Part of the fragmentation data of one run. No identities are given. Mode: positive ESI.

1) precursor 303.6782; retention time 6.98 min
{132.0908, 769}, {147.1137, 505}, {152.9543, 562}, {154.9570, 758}, {158.9638, 643}, {161.1290, 678},
{165.0737, 528}, {183.1239, 609}, {184.0773, 574}, {185.0844, 586}, {192.9677, 999}, {193.9637, 700},
{204.1812, 678}, {204.9184, 735}, {210.9669, 735}, {212.1665, 620}, {213.2462, 723}, {220.9168, 873},
{226.9355, 574}, {240.0320, 551}, {240.0937, 597}, {242.8988, 769}, {243.2060, 562}, {245.1372, 700},
{250.9200, 873}, {253.9968, 551}, {255.0128, 597}, {268.9142, 884}, {269.9166, 735}, {273.1440, 884},
{283.1175, 586}, {290.9024, 586}, {291.9217, 873}, {300.0879, 643}, {300.9055, 919}

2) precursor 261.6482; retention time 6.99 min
{95.0831, 420}, {100.9882, 503}, {131.0020, 267}, {134.9416, 656}, {136.9365, 496}, {137.0544, 450},
{146.9520, 511}, {152.9543, 343}, {161.0735, 541}, {162.1057, 534}, {164.0984, 503}, {164.9689, 359},
{184.8922, 397}, {185.9274, 999}, {194.9072, 328}, {194.9545, 236}, {200.9240, 320}, {201.9210, 381},
{202.9234, 343}, {203.1417, 381}, {210.9681, 389}, {212.9615, 503}, {215.0373, 420}, {216.9620, 412},
{218.9339, 640}, {224.9103, 397}, {227.9680, 511}, {230.9254, 313}, {236.9534, 465}, {237.9491, 465},
{238.9356, 351}, {242.9516, 214}, {254.9580, 465}, {259.1195, 381}, {259.1835, 297}, {259.9627, 412}

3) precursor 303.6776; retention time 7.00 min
{104.1079, 433}, {117.9135, 312}, {128.9870, 344}, {131.0065, 477}, {133.0647, 496}, {140.9281, 337},
{147.1161, 611}, {157.1073, 375}, {166.0622, 325}, {167.0510, 445}, {169.1100, 318}, {174.8544, 401},
{179.9737, 325}, {184.0733, 350}, {189.0449, 337}, {192.9561, 299}, {197.9055, 337}, {204.9868, 484},
{210.9693, 999}, {212.2386, 363}, {215.8875, 604}, {221.0766, 477}, {222.9388, 293}, {228.9804, 363},
{240.1045, 363}, {249.9594, 293}, {250.1324, 318}, {258.9177, 344}, {261.1835, 325}, {270.9152, 318},
{280.9383, 369}, {282.0603, 293}, {283.9016, 312}, {294.6859, 426}, {296.9896, 382}, {302.1773, 318}

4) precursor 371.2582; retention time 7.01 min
{104.1095, 463}, {112.9911, 360}, {118.9228, 478}, {136.9309, 999}, {148.1172, 441}, {161.9587, 426},
{164.1443, 492}, {177.0826, 389}, {179.9838, 521}, {198.1324, 433}, {198.9681, 294}, {203.1105, 301},
{240.0598, 323}, {245.9793, 382}, {255.1304, 470}, {259.9178, 500}, {260.8684, 272}, {265.1481, 294},
{272.8842, 294}, {273.0914, 375}, {284.6868, 433}, {290.9058, 309}, {293.8767, 301}, {293.9074, 287},
{295.8863, 441}, {300.9159, 529}, {301.2094, 316}, {306.9181, 478}, {311.8785, 455}, {316.8539, 448},
{323.3164, 287}, {326.9193, 507}, {337.3283, 294}, {349.4019, 338}, {350.8766, 323}, {354.8929, 602}

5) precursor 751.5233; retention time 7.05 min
{130.0947, 115}, {158.9638, 117}, {184.0740, 230}, {215.1074, 185}, {254.1522, 122}, {341.3096, 100},
{357.2465, 157}, {369.2360, 127}, {413.2692, 137}, {427.2794, 107}, {433.1949, 102}, {440.3488, 122},
{463.3353, 117}, {475.2516, 117}, {491.2550, 127}, {510.3878, 117}, {520.2592, 115}, {589.7377, 180},
{591.7983, 105}, {606.5737, 107}, {634.1425, 107}, {649.7334, 117}, {650.5098, 122}, {661.4587, 105},
{667.7746, 125}, {674.9631, 122}, {708.4758, 140}, {729.2913, 165}, {729.3450, 115}, {736.4353, 157},
{736.6028, 122}, {738.7649, 105}, {748.6046, 127}, {749.4761, 150}, {749.5469, 117}, {751.5195, 999}

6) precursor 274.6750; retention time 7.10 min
{104.1086, 999}, {105.1114, 456}, {112.9908, 519}, {114.9970, 213}, {118.9198, 238}, {121.0198, 251},
{123.1197, 217}, {130.0220, 451}, {134.9412, 230}, {136.9289, 456}, {150.0393, 226}, {162.9495, 393},
{168.9548, 234}, {170.9630, 222}, {172.9530, 222}, {180.0746, 289}, {181.9650, 247}, {184.0728, 619},
{186.9247, 238}, {192.9548, 732}, {192.9754, 242}, {193.9110, 222}, {198.9737, 485}, {204.9327, 343},
{205.1265, 230}, {208.0011, 213}, {208.9465, 242}, {209.1134, 247}, {210.9688, 501}, {222.0186, 238},
{228.9276, 222}, {231.9427, 297}, {240.0327, 276}, {256.9200, 238}, {258.0461, 222}, {270.0478, 318}

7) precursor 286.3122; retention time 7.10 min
{102.9249, 504}, {104.1099, 530}, {118.9228, 513}, {120.9563, 575}, {136.9315, 999}, {154.9428, 416},
{156.9752, 477}, {157.0201, 389}, {157.9041, 495}, {162.9452, 583}, {163.9531, 513}, {165.0251, 530},
{170.0923, 539}, {179.9758, 460}, {181.9061, 442}, {184.0759, 539}, {194.9711, 354}, {197.9811, 469},
{198.0848, 345}, {202.9574, 504}, {210.9691, 442}, {214.9265, 354}, {216.9209, 416}, {219.9211, 557},
{226.9175, 548}, {228.0372, 566}, {230.9344, 389}, {231.9336, 557}, {234.9043, 495}, {235.8936, 424},
{236.9248, 389}, {240.0968, 398}, {247.0198, 469}, {249.9342, 442}, {254.9301, 380}, {280.9283, 389}

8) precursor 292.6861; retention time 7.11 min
{104.1051, 467}, {117.9978, 316}, {139.0326, 316}, {146.0968, 301}, {161.0230, 371}, {162.9517, 341},
{176.0143, 261}, {184.0737, 999}, {192.9606, 703}, {194.9517, 316}, {210.9669, 758}, {211.9259, 286},
{214.0841, 291}, {215.9606, 346}, {221.9237, 291}, {222.1135, 291}, {225.9741, 296}, {228.9791, 552},
{242.1147, 291}, {242.8895, 351}, {243.9297, 367}, {249.2205, 291}, {250.9425, 276}, {252.9480, 266},
{254.9996, 316}, {258.0428, 291}, {260.9150, 286}, {269.0610, 281}, {270.9218, 296}, {283.6870, 402}

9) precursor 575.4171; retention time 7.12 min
{133.0877, 35}, {174.1446, 28}, {184.0705, 45}, {252.0404, 31}, {254.0170, 36}, {254.1332, 28},
{266.2804, 28}, {302.0735, 25}, {324.2941, 25}, {347.2141, 30}, {380.9648, 30}, {385.2224, 26},
{397.8950, 34}, {410.8614, 35}, {417.2924, 34}, {420.8246, 31}, {422.8071, 27}, {425.7997, 24},
{426.8434, 26}, {442.8791, 23}, {452.2471, 27}, {455.8135, 24}, {456.2725, 29}, {486.8450, 28},
{487.2519, 25}, {494.8035, 25}, {502.7997, 24}, {513.3055, 22}, {515.2869, 30}, {516.3445, 24},
{530.2966, 47}, {558.4166, 23}, {559.7906, 23}, {560.2522, 28}, {573.4816, 31}, {575.4164, 999}

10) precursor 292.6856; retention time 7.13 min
{97.9907, 418}, {104.1070, 686}, {118.9228, 455}, {119.0031, 485}, {136.9363, 455}, {154.9450, 485},
{156.0639, 485}, {158.9638, 507}, {162.9506, 388}, {180.9490, 425}, {184.0747, 440}, {185.0682, 500},
{186.9220, 388}, {198.9568, 470}, {205.0894, 418}, {210.9709, 619}, {211.1936, 447}, {212.9335, 477},
{224.0277, 537}, {225.1104, 447}, {229.9948, 432}, {231.1553, 418}, {236.9524, 537}, {241.0383, 395},
{242.9019, 395}, {249.1828, 403}, {251.9194, 984}, {254.9910, 432}, {255.0509, 447}, {255.9926, 395},
{261.9109, 418}, {269.9272, 500}, {273.0125, 395}, {275.1805, 999}, {278.9304, 425}, {284.1867, 798}

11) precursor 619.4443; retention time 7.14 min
{120.0780, 80}, {185.9953, 72}, {193.0805, 100}, {199.1478, 60}, {206.0539, 68}, {239.0956, 89},
{251.1312, 93}, {290.9228, 70}, {301.2232, 60}, {302.1427, 51}, {322.3438, 51}, {331.2263, 51},
{353.2104, 54}, {425.3604, 58}, {426.3173, 87}, {426.8311, 110}, {432.8470, 72}, {433.1576, 70},
{444.1617, 60}, {452.3571, 85}, {458.4474, 55}, {469.2401, 50}, {484.7789, 62}, {489.2544, 60},
{497.8140, 83}, {498.8269, 72}, {514.7765, 55}, {515.2823, 60}, {532.3629, 54}, {547.3680, 62},
{561.7984, 69}, {575.7525, 77}, {586.3160, 58}, {597.1943, 51}, {597.4035, 60}, {619.4421, 999}

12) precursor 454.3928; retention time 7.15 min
{121.0986, 339}, {129.0775, 321}, {137.1419, 432}, {144.1032, 386}, {149.1322, 315}, {153.1266, 310},
{177.1753, 467}, {195.0378, 298}, {234.9378, 345}, {236.1221, 292}, {238.0780, 292}, {259.8889, 280},
{262.9190, 280}, {269.1818, 362}, {280.8883, 298}, {282.9032, 333}, {296.8799, 321}, {297.2641, 356},
{331.2190, 304}, {346.2025, 304}, {352.8657, 298}, {357.8674, 286}, {359.8656, 391}, {365.8745, 286},
{369.8634, 298}, {370.8822, 327}, {375.3107, 444}, {381.9755, 415}, {388.8873, 339}, {393.1730, 286},
{395.3133, 292}, {410.3492, 345}, {415.7936, 315}, {418.8591, 304}, {429.0255, 327}, {454.3978, 999}

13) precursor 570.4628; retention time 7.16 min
{109.0281, 495}, {133.0877, 447}, {154.9644, 544}, {177.1109, 999}, {184.0651, 398}, {195.0879, 382},
{195.1212, 374}, {221.1446, 341}, {269.1361, 552}, {278.9005, 422}, {284.1828, 341}, {298.2566, 455},
{300.9711, 374}, {322.8621, 390}, {339.2977, 398}, {355.2218, 374}, {367.2386, 439}, {380.8600, 398},
{389.2838, 357}, {394.8599, 439}, {406.2955, 422}, {410.8694, 382}, {430.8288, 390}, {436.8103, 366},
{438.8217, 357}, {441.8285, 374}, {452.8441, 357}, {470.8322, 341}, {471.0698, 357}, {477.0930, 374},
{488.2732, 471}, {506.8106, 357}, {508.7974, 357}, {514.3205, 422}, {529.8678, 390}, {537.3430, 422}

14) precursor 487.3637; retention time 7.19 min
{118.0087, 16}, {125.0062, 15}, {151.1554, 14}, {188.0911, 12}, {220.9346, 11}, {220.9582, 13},
{256.2665, 11}, {274.0673, 11}, {286.0821, 12}, {294.9080, 15}, {296.8799, 11}, {300.9124, 11},
{318.7307, 12}, {320.8947, 13}, {322.2768, 11}, {333.3013, 11}, {335.1897, 16}, {339.2171, 12},
{352.8963, 12}, {365.1485, 12}, {377.8288, 11}, {377.8674, 14}, {378.8430, 19}, {402.8249, 12},
{414.8526, 15}, {416.0533, 14}, {428.8441, 11}, {440.8376, 12}, {440.8919, 11}, {445.2823, 13},
{464.1710, 11}, {477.2756, 11}, {483.8372, 12}, {485.1019, 14}, {485.2917, 12}, {487.3647, 999}

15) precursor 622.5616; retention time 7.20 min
{104.1074, 111}, {322.2729, 999}, {323.2780, 281}, {324.2839, 44}

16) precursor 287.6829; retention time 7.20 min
{104.1063, 999}, {105.1033, 229}, {110.9756, 253}, {111.1141, 269}, {112.9926, 265}, {131.0033, 285},
{132.0222, 257}, {136.9332, 518}, {139.0302, 201}, {143.0387, 249}, {154.9399, 233}, {162.9454, 221},
{172.8993, 217}, {172.9621, 249}, {176.9649, 197}, {184.0775, 249}, {191.9897, 205}, {192.9561, 381},
{193.9720, 285}, {198.9232, 245}, {210.9714, 361}, {216.9326, 201}, {222.9130, 357}, {226.0170, 229},
{228.9837, 197}, {235.0568, 209}, {236.9839, 253}, {239.1725, 245}, {244.0261, 377}, {244.9202, 273},
{258.0392, 201}, {260.1745, 273}, {262.9213, 594}, {264.2859, 257}, {272.9204, 213}, {276.8436, 265}

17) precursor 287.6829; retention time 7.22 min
{104.1094, 999}, {112.9953, 671}, {124.0866, 452}, {124.9998, 467}, {130.0289, 467}, {131.0030, 474},
{136.9319, 737}, {137.0357, 438}, {139.0091, 408}, {139.0279, 489}, {162.9480, 678}, {164.9817, 445},
{167.0639, 394}, {172.9516, 503}, {179.9945, 394}, {184.0771, 460}, {185.0838, 525}, {189.9243, 445},
{189.9737, 416}, {192.9588, 831}, {194.9072, 394}, {198.9147, 532}, {205.9111, 489}, {210.9131, 416},
{210.9691, 452}, {211.1010, 408}, {212.9877, 408}, {216.9250, 401}, {222.1016, 460}, {232.9318, 510},
{240.0343, 445}, {241.0352, 423}, {262.9265, 438}, {272.0203, 401}, {272.1746, 408}, {287.6838, 481}

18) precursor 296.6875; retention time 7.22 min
{95.0889, 451}, {104.1059, 547}, {109.1000, 451}, {118.9987, 365}, {133.0647, 413}, {134.0699, 490},
{136.9286, 346}, {140.0435, 509}, {155.1404, 509}, {157.0151, 336}, {170.9266, 509}, {182.8897, 615},
{184.0799, 375}, {186.9217, 403}, {192.9422, 730}, {192.9616, 346}, {193.9692, 528}, {194.9100, 509},
{209.0587, 480}, {211.0258, 384}, {214.9199, 999}, {216.9532, 327}, {218.0333, 394}, {230.0793, 471},
{231.0676, 298}, {232.9276, 864}, {233.9048, 634}, {234.9104, 432}, {240.9116, 528}, {240.9363, 557},
{250.9380, 538}, {252.9132, 509}, {253.0968, 480}, {261.9174, 663}, {273.1473, 336}, {288.1966, 615}

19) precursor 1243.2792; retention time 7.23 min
{104.1018, 361}, {319.1217, 326}, {322.1580, 291}, {322.2758, 999}, {323.2878, 243}, {323.7316, 125},
{327.1316, 146}, {337.2516, 416}, {339.0631, 42}, {945.9982, 243}, {1026.6478, 229}, {1097.8920, 118},
{1108.4086, 305}, {1140.8508, 173}, {1151.0374, 278}, {1156.2830, 326}, {1157.0139, 264}, {1177.9036, 264},
{1180.0082, 222}, {1193.4183, 284}

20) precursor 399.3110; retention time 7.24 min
{98.0943, 65}, {153.0848, 54}, {159.1219, 49}, {183.0324, 61}, {188.9192, 47}, {192.1000, 51},
{206.9319, 57}, {212.1404, 46}, {212.9180, 47}, {214.9265, 41}, {228.9788, 46}, {241.9320, 62},
{254.1586, 78}, {254.9111, 56}, {268.9370, 81}, {273.8582, 50}, {284.1431, 46}, {292.9120, 53},
{311.2919, 63}, {318.8800, 101}, {323.1912, 66}, {334.8619, 63}, {339.3784, 66}, {340.8705, 58},
{349.3572, 49}, {349.8782, 81}, {351.9249, 46}, {352.3656, 57}, {352.4067, 64}, {356.8892, 55},
{358.7640, 64}, {364.0115, 58}, {364.8056, 68}, {370.8477, 43}, {388.8167, 44}, {399.3098, 999}

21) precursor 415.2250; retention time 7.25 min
{109.0988, 392}, {140.9234, 407}, {148.0035, 999}, {150.1271, 453}, {166.9430, 346}, {176.9907, 753},
{189.0285, 507}, {216.8975, 599}, {239.0679, 353}, {245.0936, 415}, {248.9441, 546}, {267.1710, 392},
{271.1839, 307}, {279.8885, 515}, {282.9233, 430}, {284.8749, 346}, {285.1571, 400}, {294.8567, 377},
{302.9008, 507}, {310.2604, 307}, {311.2532, 438}, {317.8502, 369}, {319.2035, 407}, {322.9014, 438},
{325.8837, 330}, {327.6573, 415}, {329.2371, 323}, {338.8140, 353}, {338.8433, 384}, {338.8726, 469},
{338.9056, 330}, {349.3944, 561}, {387.8597, 330}, {401.2646, 438}, {404.0081, 315}, {415.2236, 307}

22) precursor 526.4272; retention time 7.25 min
{104.1079, 289}, {156.0912, 328}, {184.0789, 650}, {186.0767, 306}, {186.9220, 289}, {188.0747, 322},
{239.9549, 360}, {241.9692, 300}, {252.2706, 355}, {264.2771, 333}, {266.2856, 393}, {280.2669, 519},
{308.3369, 590}, {309.3434, 279}, {341.3120, 393}, {351.1339, 284}, {351.2942, 279}, {355.1881, 377},
{365.3513, 753}, {366.3505, 300}, {367.3260, 289}, {379.3777, 295}, {391.8285, 317}, {392.8771, 300},
{398.8126, 289}, {411.3600, 999}, {412.3694, 377}, {421.8459, 306}, {425.3754, 349}, {426.3995, 333},
{428.8276, 279}, {429.8586, 289}, {434.8866, 317}, {457.2125, 306}, {462.8299, 442}, {524.3345, 388}

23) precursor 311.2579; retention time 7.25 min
{124.9950, 475}, {127.0662, 75}, {131.0817, 712}, {138.9340, 687}, {162.9455, 649}, {174.8939, 949},
{179.0079, 549}, {185.9139, 861}, {196.9184, 524}, {206.9290, 999}, {212.9330, 737}, {213.1387, 737},
{214.9206, 637}, {218.8952, 475}, {220.0834, 250}, {221.9711, 774}, {232.8802, 749}, {235.9486, 462},
{239.9303, 649}, {242.9236, 549}, {245.1092, 450}, {250.9326, 749}, {251.9045, 762}, {257.0157, 375},
{258.8915, 475}, {267.9262, 400}, {283.9117, 637}, {290.8990, 637}, {308.9122, 475}

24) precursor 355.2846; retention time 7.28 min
{105.0706, 323}, {129.0255, 318}, {145.0163, 217}, {163.0700, 363}, {172.1021, 217}, {173.0799, 348},
{181.0614, 227}, {191.0725, 222}, {200.9329, 278}, {210.9767, 212}, {214.9381, 272}, {218.9364, 242},
{222.9065, 399}, {230.0884, 343}, {230.9254, 202}, {233.0959, 197}, {236.1321, 323}, {242.9236, 242},
{244.8911, 242}, {244.9316, 358}, {253.2710, 267}, {256.8818, 237}, {262.8813, 278}, {266.9530, 262},
{278.8905, 237}, {282.8965, 227}, {292.9018, 267}, {293.2561, 212}, {295.8897, 358}, {296.8970, 222},
{310.0431, 267}, {310.9073, 207}, {312.9160, 222}, {313.9098, 318}, {330.8424, 207}, {355.2870, 999}

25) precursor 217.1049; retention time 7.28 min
{110.9756, 999}, {111.9822, 462}, {112.9890, 444}, {116.9323, 500}, {119.0834, 537}, {120.9738, 55},
{128.9870, 555}, {131.0054, 555}, {134.9747, 472}, {151.1481, 111}, {154.9347, 92}, {156.9627, 472},
{158.9312, 453}, {164.9280, 647}, {166.0750, 398}, {174.9729, 407}, {176.9237, 185}, {177.9762, 435},
{194.9822, 435}, {199.9996, 490}, {200.9521, 398}, {203.0594, 444}, {209.0933, 342}

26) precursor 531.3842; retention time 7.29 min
{108.0909, 92}, {112.9996, 93}, {120.0867, 72}, {124.9973, 67}, {137.0637, 74}, {139.0068, 80},
{146.9858, 75}, {174.9386, 87}, {182.0858, 71}, {204.0191, 88}, {213.1039, 85}, {226.9595, 80},
{232.1155, 69}, {258.0474, 82}, {260.2002, 71}, {263.1007, 108}, {267.2848, 69}, {270.0282, 106},
{363.9736, 96}, {370.8401, 71}, {373.2162, 101}, {388.8574, 96}, {414.8323, 92}, {427.8391, 74},
{434.8783, 84}, {443.1808, 79}, {471.2858, 305}, {472.2871, 125}, {472.4141, 77}, {473.2990, 217},
{487.8159, 79}, {488.3347, 109}, {489.3028, 72}, {500.2414, 71}, {513.3145, 95}, {531.3913, 999}

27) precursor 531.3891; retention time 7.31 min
{95.0869, 162}, {120.0846, 94}, {146.9858, 106}, {158.9939, 92}, {166.0596, 121}, {174.1519, 102},
{181.0373, 106}, {191.0175, 125}, {222.9061, 112}, {229.0752, 106}, {235.0721, 85}, {262.9329, 185},
{266.2901, 94}, {272.0859, 85}, {308.2829, 131}, {317.2225, 117}, {332.8982, 100}, {334.2540, 81},
{346.9249, 127}, {348.2941, 85}, {381.3068, 83}, {382.8434, 110}, {395.4850, 127}, {412.8607, 96},
{421.2943, 127}, {424.3430, 85}, {430.2424, 112}, {440.8376, 110}, {451.1981, 100}, {457.3912, 102},
{471.2855, 450}, {472.2878, 123}, {473.2983, 121}, {483.1808, 108}, {508.8243, 85}, {531.3908, 999}

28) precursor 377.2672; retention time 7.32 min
{91.0590, 269}, {154.9520, 287}, {159.0340, 353}, {165.1095, 335}, {181.0480, 299}, {184.0705, 245},
{186.9220, 371}, {189.0121, 425}, {201.0706, 341}, {202.9120, 281}, {222.9269, 221}, {227.0974, 395},
{258.8792, 311}, {258.9049, 293}, {264.2706, 215}, {266.1310, 437}, {267.2978, 227}, {274.8538, 287},
{274.9073, 323}, {276.8915, 580}, {277.8943, 227}, {278.8972, 215}, {292.9074, 299}, {294.9024, 999},
{307.9789, 359}, {308.9052, 287}, {310.9229, 353}, {312.9131, 819}, {314.9157, 239}, {318.2086, 257},
{319.9506, 215}, {321.8937, 275}, {323.8820, 227}, {330.9293, 365}, {356.8875, 305}, {375.2567, 227}

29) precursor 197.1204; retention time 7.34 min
{111.0071, 188}, {112.9234, 218}, {123.0645, 287}, {126.0028, 226}, {130.9564, 241}, {134.9423, 241},
{138.9518, 999}, {139.9540, 172}, {140.9604, 689}, {150.9548, 199}, {152.1095, 203}, {152.9543, 149},
{153.1414, 203}, {156.9637, 482}, {157.9617, 417}, {158.9674, 536}, {161.9613, 226}, {162.9506, 46},
{166.9559, 253}, {174.0159, 253}, {174.9742, 632}, {175.0281, 119}, {175.9720, 80}, {176.1252, 77},
{176.9740, 122}, {177.1144, 50}, {180.9423, 184}, {193.9332, 280}, {194.9739, 176}

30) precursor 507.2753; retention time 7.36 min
{110.0697, 148}, {123.0402, 174}, {127.0505, 201}, {139.0091, 198}, {167.0665, 151}, {171.1140, 177},
{179.0665, 139}, {181.0266, 174}, {250.2458, 171}, {263.1427, 180}, {274.9000, 154}, {294.9217, 177},
{311.1830, 145}, {335.1497, 171}, {336.3760, 183}, {344.0949, 157}, {354.8393, 139}, {368.9645, 174},
{370.8822, 180}, {378.9476, 254}, {380.8134, 145}, {382.2517, 151}, {388.8910, 145}, {395.2040, 160},
{395.8175, 165}, {408.8066, 142}, {411.8059, 207}, {416.3173, 210}, {418.8265, 198}, {420.8246, 204},
{439.1552, 165}, {459.2020, 168}, {469.1237, 157}, {488.0050, 192}, {500.7935, 154}, {507.2715, 999}

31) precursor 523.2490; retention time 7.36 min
{104.1088, 999}, {106.0501, 403}, {150.9671, 806}, {184.0749, 500}, {195.0990, 371}, {197.0765, 532},
{204.9213, 435}, {219.0601, 371}, {294.3136, 371}, {308.2969, 451}, {309.1431, 483}, {311.3199, 387},
{320.8983, 387}, {322.6726, 379}, {337.3320, 435}, {339.2904, 371}, {341.2943, 419}, {344.8854, 395},
{348.2932, 757}, {356.9042, 435}, {357.3894, 556}, {359.2467, 371}, {360.9348, 379}, {361.8542, 612},
{381.3569, 459}, {383.6577, 588}, {395.9799, 435}, {426.1776, 475}, {434.2643, 443}, {434.7911, 435},
{444.8834, 379}, {445.8368, 411}, {447.2920, 395}, {452.0270, 443}, {481.2011, 411}, {512.3230, 548}

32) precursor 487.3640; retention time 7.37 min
{149.1314, 251}, {150.9573, 266}, {156.0788, 282}, {176.9952, 369}, {179.9998, 225}, {184.0759, 364},
{189.1243, 241}, {209.0818, 215}, {240.9209, 246}, {257.0732, 266}, {264.8987, 292}, {292.9086, 195},
{312.9057, 251}, {317.2047, 312}, {321.2121, 323}, {330.8895, 236}, {339.2941, 215}, {342.8925, 205},
{345.2810, 282}, {348.2914, 282}, {362.1912, 210}, {364.2394, 277}, {370.7213, 256}, {374.8366, 307},
{381.8199, 220}, {396.8714, 343}, {398.8404, 205}, {401.8628, 271}, {407.8253, 277}, {424.0807, 200},
{425.2660, 210}, {434.8617, 256}, {445.2810, 251}, {463.1995, 312}, {469.4168, 195}, {487.3650, 999}

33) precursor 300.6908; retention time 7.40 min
{97.1160, 446}, {104.1073, 384}, {110.1093, 400}, {112.9955, 423}, {123.1197, 484}, {147.1185, 369},
{158.0392, 592}, {165.1300, 446}, {166.0612, 469}, {180.9610, 446}, {184.0752, 607}, {192.9561, 400},
{199.1534, 384}, {206.0825, 453}, {206.1510, 453}, {208.0035, 484}, {210.9687, 469}, {212.9190, 476},
{212.9848, 446}, {220.8961, 584}, {220.9316, 461}, {224.8984, 453}, {225.8844, 484}, {230.9284, 999},
{236.9218, 369}, {251.9140, 369}, {257.1945, 392}, {270.9152, 377}, {271.1478, 453}, {281.9366, 538},
{282.2776, 423}, {285.0899, 384}, {289.0825, 415}, {290.8889, 500}, {297.0514, 384}, {300.6880, 476}

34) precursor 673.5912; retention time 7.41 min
{101.0602, 166}, {104.1099, 187}, {184.0726, 474}, {233.1693, 166}, {256.2601, 130}, {259.2508, 142},
{281.1085, 136}, {291.0891, 151}, {334.8874, 175}, {348.2878, 999}, {349.2878, 130}, {349.9415, 157},
{355.1431, 133}, {355.2856, 142}, {362.1723, 160}, {404.2041, 213}, {417.2192, 130}, {420.8206, 190},
{431.7546, 202}, {438.8800, 181}, {444.9002, 130}, {447.7635, 136}, {473.0112, 181}, {489.3556, 133},
{494.8079, 148}, {501.2434, 222}, {517.4938, 139}, {525.2555, 225}, {534.2473, 145}, {562.4401, 136},
{564.8167, 178}, {575.7716, 151}, {577.7839, 133}, {610.7619, 166}, {614.4268, 142}, {632.8301, 145}

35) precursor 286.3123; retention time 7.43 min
{97.9887, 365}, {106.0890, 469}, {110.9714, 460}, {180.9570, 382}, {196.9156, 460}, {197.8803, 660},
{198.9091, 174}, {204.9726, 417}, {208.9494, 348}, {215.9342, 504}, {216.9209, 460}, {228.9126, 339},
{233.1111, 400}, {240.9178, 278}, {243.9546, 365}, {244.9378, 313}, {251.9140, 452}, {252.9481, 408},
{260.9359, 130}, {269.9170, 999}, {273.1506, 382}, {275.1541, 374}, {280.9417, 513}

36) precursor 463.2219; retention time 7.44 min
{119.0900, 460}, {131.0886, 526}, {212.9383, 253}, {215.0753, 493}, {217.1379, 253}, {256.9105, 306},
{258.0953, 393}, {273.8846, 313}, {274.9148, 246}, {275.9701, 240}, {289.1062, 286}, {293.0482, 233},
{293.2766, 393}, {295.7049, 413}, {302.8904, 293}, {309.8503, 293}, {319.0826, 393}, {336.8387, 266},
{338.8726, 280}, {353.8203, 333}, {358.8620, 246}, {359.8958, 280}, {360.8554, 246}, {370.8899, 300},
{372.9663, 340}, {382.2478, 246}, {388.8637, 460}, {394.8243, 253}, {407.1986, 246}, {410.2928, 293},
{420.1961, 240}, {425.2373, 273}, {434.2062, 286}, {460.3542, 280}, {461.3188, 386}, {463.2233, 999}

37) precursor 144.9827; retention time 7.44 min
{97.9907, 133}, {103.9561, 813}, {104.0084, 651}, {104.0267, 103}, {104.9279, 169}, {105.9536, 339},
{106.0044, 999}, {115.9680, 189}, {121.9678, 737}, {122.0201, 415}, {122.0928, 53}, {123.8761, 106},
{123.9624, 372}, {124.0160, 936}, {125.9693, 232}, {131.9631, 734}, {133.9615, 212}, {133.9823, 236},
{134.0092, 196}, {134.0353, 136}, {136.0102, 90}, {142.9911, 196}

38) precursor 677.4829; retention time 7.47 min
{158.9628, 120}, {167.1308, 98}, {184.0756, 175}, {215.1395, 130}, {218.1420, 144}, {225.1790, 151},
{226.9565, 181}, {247.2513, 128}, {259.0554, 112}, {260.1874, 125}, {261.1629, 165}, {303.2195, 112},
{305.1738, 149}, {350.2766, 170}, {372.8395, 112}, {374.8559, 144}, {403.1445, 146}, {403.1964, 120},
{407.1624, 120}, {422.3816, 101}, {436.8727, 151}, {445.2781, 101}, {448.9013, 104}, {453.2804, 104},
{458.2259, 151}, {486.3577, 125}, {493.4055, 122}, {512.7916, 122}, {547.7778, 128}, {588.2693, 125},
{612.7900, 138}, {616.3127, 151}, {616.7476, 112}, {635.3269, 117}, {671.3434, 144}, {677.4813, 999}

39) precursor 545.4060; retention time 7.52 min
{135.0857, 36}, {176.9952, 51}, {207.1037, 39}, {207.1380, 47}, {208.0011, 51}, {214.0899, 40},
{219.1102, 37}, {241.0383, 52}, {268.3009, 56}, {293.1709, 36}, {294.3239, 35}, {294.9046, 41},
{329.8766, 45}, {336.3604, 37}, {339.1694, 40}, {378.8623, 46}, {379.2769, 47}, {379.3351, 36},
{383.1628, 36}, {390.2700, 37}, {395.4850, 42}, {400.8258, 38}, {404.8406, 40}, {416.8535, 38},
{424.8680, 39}, {438.8091, 36}, {439.3262, 42}, {443.1640, 52}, {443.2603, 41}, {448.8507, 47},
{484.2401, 34}, {485.0945, 82}, {487.2980, 37}, {491.3697, 39}, {502.2911, 39}, {545.4059, 999}

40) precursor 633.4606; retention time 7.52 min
{178.0904, 179}, {181.0909, 160}, {184.0731, 147}, {197.0721, 115}, {226.9535, 186}, {237.0811, 128},
{302.1047, 128}, {302.1462, 131}, {303.2350, 205}, {332.2340, 135}, {353.2703, 138}, {364.2964, 131},
{388.8402, 150}, {408.8347, 125}, {414.2408, 144}, {414.3582, 179}, {445.8032, 135}, {447.2920, 131},
{462.7571, 154}, {466.3732, 135}, {474.3626, 135}, {478.1891, 166}, {490.7875, 170}, {493.4144, 173},
{494.8079, 144}, {495.0115, 186}, {498.7628, 211}, {515.1694, 115}, {544.2017, 176}, {556.8093, 189},
{561.8314, 150}, {576.3782, 128}, {614.4711, 202}, {617.4001, 115}, {631.4741, 135}, {633.4550, 999}

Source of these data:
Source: Homo sapiens
Mass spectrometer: maXis
Study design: Mucus samples from cystic fibrosis patients (paired lung and sinus), non-CF sinusitis patients and healthy controls were profiled by LC-MS/MS. The design allows comparing sample site (lung vs sinus) within patients.
Preparation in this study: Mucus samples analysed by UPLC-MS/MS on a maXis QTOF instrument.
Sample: material: sinus mucus
Study: CF sinusitis samples
Keywords: cystic fibrosis, sinusitis, sputum
MassIVE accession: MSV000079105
